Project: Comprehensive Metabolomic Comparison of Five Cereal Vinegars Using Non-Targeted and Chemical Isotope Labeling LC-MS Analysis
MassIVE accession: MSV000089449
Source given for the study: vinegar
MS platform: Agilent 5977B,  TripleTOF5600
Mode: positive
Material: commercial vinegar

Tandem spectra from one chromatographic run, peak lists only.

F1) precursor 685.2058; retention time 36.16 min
++++ (>60%):
430.0914	685.2073
+++ (25-60%):
341.0165
++ (5-25%):
73.0491	147.0670	207.0329	208.0334	221.0783	222.0857	281.0484	324.9862	325.9670	342.0110	355.0734	356.0613	400.9853	429.0731	429.1034

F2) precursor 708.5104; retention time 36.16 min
++++ (>60%):
495.2685	607.3796	663.4579
+++ (25-60%):
439.2071	551.3218	663.4210	708.5142
++ (5-25%):
383.1392	383.1732	495.2296	551.3478	663.4985

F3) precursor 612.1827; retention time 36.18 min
++++ (>60%):
357.0686	612.1838
+++ (25-60%):
221.0824	266.9988	268.9955	355.0670
++ (5-25%):
73.0495	147.0654	222.0866	223.0811	268.0013	281.0497	282.0487	283.0475	328.9594	356.0660	400.9869	402.9785

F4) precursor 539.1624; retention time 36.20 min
++++ (>60%):
281.0470	282.0530	283.0494
+++ (25-60%):
147.0628	148.0671	284.0414	284.0535	329.9639	506.1237
++ (5-25%):
73.0501	208.0370	221.0898	283.2930	401.9926	417.0397	418.0570	506.0968	522.1562

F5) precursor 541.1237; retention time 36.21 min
++++ (>60%):
283.0498
+++ (25-60%):
171.1325	524.1274	524.1533

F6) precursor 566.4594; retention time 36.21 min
++++ (>60%):
311.2893
++ (5-25%):
311.3105
+ (<5%):
549.4116

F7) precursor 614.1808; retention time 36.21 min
++++ (>60%):
357.0670	614.1765
++ (5-25%):
221.0897	222.0820	266.9988	268.9976	269.9892	282.0444	283.0448	328.9560	355.0769	356.0800	358.0615	358.0735	359.0599	359.0736	403.9837	404.9870

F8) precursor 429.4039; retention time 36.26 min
++++ (>60%):
338.3477
+++ (25-60%):
321.3164
++ (5-25%):
153.1321	303.3147
+ (<5%):
205.1945

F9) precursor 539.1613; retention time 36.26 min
++++ (>60%):
283.0508	284.0469	539.1691
+++ (25-60%):
222.0885	281.0428	282.0474	329.9633	343.0219	418.0417	506.0932	506.1141	522.1359
++ (5-25%):
267.0136	327.9608	342.9971	344.0120	417.0422	418.0304

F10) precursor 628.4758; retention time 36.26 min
++++ (>60%):
404.1161
++ (5-25%):
327.2018

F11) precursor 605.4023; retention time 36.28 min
++++ (>60%):
447.3196	475.3153
+++ (25-60%):
181.0774

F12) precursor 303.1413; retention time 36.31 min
++++ (>60%):
57.0709	285.3048
+++ (25-60%):
119.0813
